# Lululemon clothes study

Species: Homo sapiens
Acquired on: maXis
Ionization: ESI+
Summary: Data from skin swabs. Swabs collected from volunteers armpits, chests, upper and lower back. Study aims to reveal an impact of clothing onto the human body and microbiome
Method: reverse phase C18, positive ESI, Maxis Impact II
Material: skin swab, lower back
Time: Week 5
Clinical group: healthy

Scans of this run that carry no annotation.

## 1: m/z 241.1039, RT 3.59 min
<pre>
	109.0991  26
	156.9888  15
	158.1262  15
	159.0692  17
	162.1000  13
	175.0307  17
	179.1409  9
	197.1032  20
	203.1034  16
	207.8535  14
	210.0933  21
	222.0740  16
	223.1228  16
	241.1046  100
</pre>

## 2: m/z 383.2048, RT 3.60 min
<pre>
	118.0840  31
	125.0605  32
	167.0753  31
	177.0785  30
	207.0991  45
	212.0636  40
	265.1499  31
	272.1086  32
	298.1186  44
	305.0874  33
	330.0381  34
	351.2147  30
	381.2169  55
	383.2017  100
</pre>

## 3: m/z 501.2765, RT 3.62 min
<pre>
	89.0584  42
	165.1288  24
	177.1140  25
	197.1396  23
	206.1059  30
	245.0517  26
	254.1439  24
	283.1716  24
	304.1004  29
	442.1655  26
	459.2090  25
	493.1350  48
	499.2777  33
	501.2762  100
</pre>

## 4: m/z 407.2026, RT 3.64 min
<pre>
	167.0667  20
	169.0520  16
	203.0640  14
	207.0564  15
	227.1240  18
	231.1635  15
	233.0827  19
	251.1223  34
	349.1642  15
	385.1037  19
	386.1695  21
	387.1464  15
	389.2096  24
	407.2037  100
</pre>

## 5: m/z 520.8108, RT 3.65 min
<pre>
	133.0835  65
	133.1387  51
	203.0838  36
	254.1410  36
	260.1285  37
	263.1080  38
	279.1777  36
	307.1784  38
	327.2117  36
	333.1717  36
	346.2269  41
	418.1972  36
	502.6886  41
	520.8077  100
</pre>

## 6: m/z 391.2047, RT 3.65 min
<pre>
	137.0574  14
	171.1038  13
	185.0856  12
	230.0899  12
	245.1352  15
	247.1638  12
	248.0067  15
	251.1222  13
	258.1363  21
	299.0757  16
	333.0299  17
	333.1731  13
	358.9102  16
	391.2080  100
</pre>

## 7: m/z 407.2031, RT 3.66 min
<pre>
	97.0404  10
	171.1013  8
	179.0054  12
	225.0760  8
	233.1174  16
	251.1254  12
	265.1440  14
	266.1405  9
	293.1318  11
	325.0973  12
	349.2067  10
	385.0827  12
	405.1886  13
	407.2058  100
</pre>

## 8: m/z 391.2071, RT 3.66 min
<pre>
	119.0818  15
	129.0528  13
	157.0465  16
	159.0896  14
	199.1106  14
	216.9817  19
	227.1281  14
	253.0408  14
	317.1038  14
	326.7727  14
	373.2054  17
	389.1777  14
	389.2508  17
	391.2094  100
</pre>

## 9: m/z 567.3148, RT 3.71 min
<pre>
	235.1926  11
	245.1389  11
	255.0591  10
	264.0874  12
	297.1807  11
	351.1836  10
	355.1192  12
	436.2246  11
	507.2874  13
	547.3226  18
	564.2969  18
	564.8042  24
	565.3168  11
	567.3187  100
</pre>

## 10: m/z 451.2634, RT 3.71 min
<pre>
	165.0162  13
	167.0614  16
	179.0717  13
	183.1021  14
	261.1120  13
	265.1370  15
	281.1808  14
	309.1638  14
	333.1786  15
	349.1973  18
	431.2531  20
	433.2572  25
	449.2455  61
	451.2661  100
</pre>

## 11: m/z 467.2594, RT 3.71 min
<pre>
	189.0485  19
	227.0307  19
	241.1487  19
	249.1179  25
	333.1823  20
	337.0977  16
	341.1575  16
	357.0974  18
	364.1732  20
	395.2067  20
	403.1963  19
	465.1906  28
	465.2478  48
	467.2603  100
</pre>

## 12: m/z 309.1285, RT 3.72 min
<pre>
	109.1012  16
	123.0784  18
	125.0570  16
	139.0743  16
	149.0984  21
	159.0717  16
	161.1355  22
	177.1236  21
	193.0822  26
	195.1399  16
	207.0992  22
	217.1603  18
	293.1265  21
	309.1324  100
</pre>

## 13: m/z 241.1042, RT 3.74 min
<pre>
	109.0992  17
	156.9989  15
	169.0960  13
	171.1141  17
	175.0334  13
	177.1661  18
	183.0995  13
	183.1373  19
	206.8042  8
	216.0496  13
	222.1246  17
	231.1392  5
	235.0553  10
	241.1038  100
</pre>

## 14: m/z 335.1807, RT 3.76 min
<pre>
	109.0640  11
	169.0522  11
	177.0286  11
	187.1043  8
	189.0461  9
	215.1405  10
	241.0317  12
	275.1597  8
	283.0412  10
	301.1604  9
	304.1427  9
	333.1696  26
	333.2021  11
	335.1843  100
</pre>

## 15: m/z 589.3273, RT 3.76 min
<pre>
	103.0770  54
	104.0769  36
	133.0875  73
	177.1103  53
	235.1350  35
	253.1707  32
	277.1432  37
	297.1402  35
	326.1539  39
	337.1058  33
	341.1583  36
	388.0429  32
	587.2737  50
	589.3300  100
</pre>

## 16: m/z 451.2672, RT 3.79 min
<pre>
	99.0755  20
	127.0449  22
	127.0764  18
	151.0773  19
	160.0631  22
	196.9163  23
	246.1381  18
	261.1143  32
	277.0988  23
	365.1549  20
	393.1885  19
	427.9009  21
	449.2540  69
	451.2673  100
</pre>

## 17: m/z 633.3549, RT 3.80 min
<pre>
	103.0729  23
	123.0433  11
	195.1096  14
	241.0872  12
	265.0661  11
	265.1374  11
	283.1449  11
	343.1103  11
	351.1967  11
	376.1042  13
	459.2224  11
	630.8745  16
	630.9216  12
	633.3607  100
</pre>

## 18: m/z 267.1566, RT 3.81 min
<pre>
	97.0620  14
	98.9685  11
	124.0393  17
	141.0874  8
	150.0266  20
	167.1054  17
	168.1057  14
	246.0662  9
	248.1041  12
	249.1089  17
	249.1424  15
	250.1031  8
	251.1624  20
	267.1542  100
</pre>

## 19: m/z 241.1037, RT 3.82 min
<pre>
	81.0691  35
	149.0160  25
	159.1197  25
	162.0775  25
	171.0439  32
	192.0672  29
	205.1239  25
	220.9126  24
	223.0459  26
	224.0732  24
	225.1476  25
	231.1000  26
	233.1116  26
	241.1029  100
</pre>

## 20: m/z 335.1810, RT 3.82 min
<pre>
	150.0949  6
	161.0802  6
	196.0928  7
	200.1150  7
	218.1067  7
	227.0942  6
	255.8584  6
	279.1189  6
	290.1512  7
	311.0898  6
	317.1996  6
	333.1320  6
	333.1683  8
	335.1827  100
</pre>

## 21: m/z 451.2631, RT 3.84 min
<pre>
	89.0602  21
	92.0584  16
	109.0224  16
	133.0842  26
	223.7842  19
	329.1240  18
	335.1844  25
	393.2242  32
	409.1934  18
	422.1613  17
	425.9835  19
	435.2360  19
	449.2479  24
	451.2664  100
</pre>

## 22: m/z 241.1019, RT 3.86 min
<pre>
	152.0730  31
	163.1087  23
	177.0685  29
	185.0129  15
	195.1044  18
	195.7725  12
	197.1179  21
	201.0969  21
	203.1269  21
	223.1712  29
	225.0961  23
	225.1510  17
	227.0675  22
	241.1018  100
</pre>

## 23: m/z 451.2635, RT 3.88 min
<pre>
	123.0810  23
	125.0998  22
	187.1127  28
	194.1459  28
	204.0902  24
	235.1017  29
	251.1661  35
	298.1266  27
	393.2227  51
	419.1273  34
	433.2548  22
	448.2325  22
	449.2496  64
	451.2676  100
</pre>

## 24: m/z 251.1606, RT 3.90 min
<pre>
	109.0965  5
	123.0788  4
	145.0224  5
	152.1221  4
	177.0235  4
	207.0798  5
	215.0269  4
	215.0765  6
	222.0777  3
	233.1563  7
	234.1530  3
	234.9735  5
	249.1408  4
	251.1617  100
</pre>

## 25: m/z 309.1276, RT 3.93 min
<pre>
	99.0281  97
	111.1160  89
	125.0641  100
	153.0889  63
	158.0466  66
	167.0233  60
	173.1211  86
	176.0603  91
	224.1033  77
	230.1387  100
	233.1211  66
	241.1432  86
	258.8587  89
	307.1442  71
</pre>

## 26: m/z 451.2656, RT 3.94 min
<pre>
	139.1123  29
	195.0710  26
	209.1166  28
	221.1172  25
	229.1639  26
	251.2639  34
	335.1823  40
	336.1927  24
	406.3049  24
	432.2587  24
	433.2446  29
	449.2102  47
	449.2471  36
	451.2674  100
</pre>

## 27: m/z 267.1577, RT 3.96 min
<pre>
	97.0641  23
	123.0368  25
	131.0857  34
	156.0525  31
	159.1199  36
	186.0898  28
	187.1539  33
	193.0928  39
	212.0701  27
	215.0355  25
	225.1509  25
	245.1272  24
	250.1444  24
	267.1547  100
</pre>

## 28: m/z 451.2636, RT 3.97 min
<pre>
	107.0828  28
	125.0929  18
	137.0808  17
	167.1132  16
	177.0551  19
	225.0730  15
	286.1488  15
	294.1850  16
	309.1645  15
	334.2125  14
	394.1274  16
	449.2482  55
	449.3035  15
	451.2661  100
</pre>

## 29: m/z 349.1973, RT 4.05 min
<pre>
	105.0358  9
	112.0877  10
	123.0785  7
	135.0735  8
	180.0752  8
	231.1543  10
	235.1347  7
	251.1286  7
	263.1564  9
	292.1591  7
	313.1229  8
	343.1395  7
	347.1888  12
	349.1966  100
</pre>

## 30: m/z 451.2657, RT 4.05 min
<pre>
	107.0862  15
	110.1083  15
	125.0952  14
	209.0771  24
	223.1468  15
	265.1162  14
	271.1701  15
	335.1799  24
	377.1895  19
	414.2601  15
	433.2530  18
	449.2121  17
	449.2502  31
	451.2661  100
</pre>
